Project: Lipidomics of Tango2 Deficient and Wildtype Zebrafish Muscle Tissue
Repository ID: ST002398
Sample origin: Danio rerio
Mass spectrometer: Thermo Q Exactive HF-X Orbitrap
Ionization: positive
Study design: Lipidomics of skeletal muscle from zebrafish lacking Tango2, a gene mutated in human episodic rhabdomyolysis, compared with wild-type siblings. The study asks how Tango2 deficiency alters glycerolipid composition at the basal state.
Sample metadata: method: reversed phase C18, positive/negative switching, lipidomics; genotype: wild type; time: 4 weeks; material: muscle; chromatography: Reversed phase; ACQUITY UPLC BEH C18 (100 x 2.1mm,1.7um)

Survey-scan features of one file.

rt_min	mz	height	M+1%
10.57	704.5797	5.4e6	-
10.57	812.5425	4.8e6	-
10.57	1639.2062	4.5e6	-
10.57	701.6194	4.4e6	-
10.57	362.3264	3.7e6	-
10.59	750.6011	5.3e7	42
10.59	846.6378	3.8e7	59
10.59	706.5740	2.6e7	40
10.59	888.6476	1.6e7	-
10.59	732.5907	1.4e7	62
10.59	1683.2339	1.2e7	64
10.59	912.6475	9.9e6	-
10.59	427.8172	9.7e6	78
10.59	1455.0026	7.9e6	-
10.59	631.5297	6.3e6	-
10.59	657.5461	4.7e6	-
10.59	547.4726	4.5e6	-
10.59	313.2737	4.4e6	-
10.61	776.6168	4.2e7	50
10.61	1532.1679	3.6e7	92
10.61	677.5504	3.4e7	51
10.61	1558.1825	3.3e7	89
10.61	1562.1795	3.2e7	89
10.61	782.6066	2.9e7	42
10.61	731.6068	1.9e7	-
10.61	1481.1442	1.4e7	-
10.61	755.6055	1.4e7	44
10.61	1530.1787	1.3e7	-
10.61	1642.2318	8.9e6	-
10.61	658.5439	4.4e6	-
10.61	778.5733	4.0e6	-
10.63	814.5363	1.7e7	58
10.63	1610.1102	1.3e7	146
10.63	1466.1538	7.8e6	-
10.65	354.2790	8.5e6	-
10.67	1544.1666	5.8e7	92
10.67	1555.1702	4.2e7	-
10.67	1602.1455	1.2e7	66
10.67	880.6444	9.7e6	78
10.67	478.3297	6.6e6	-
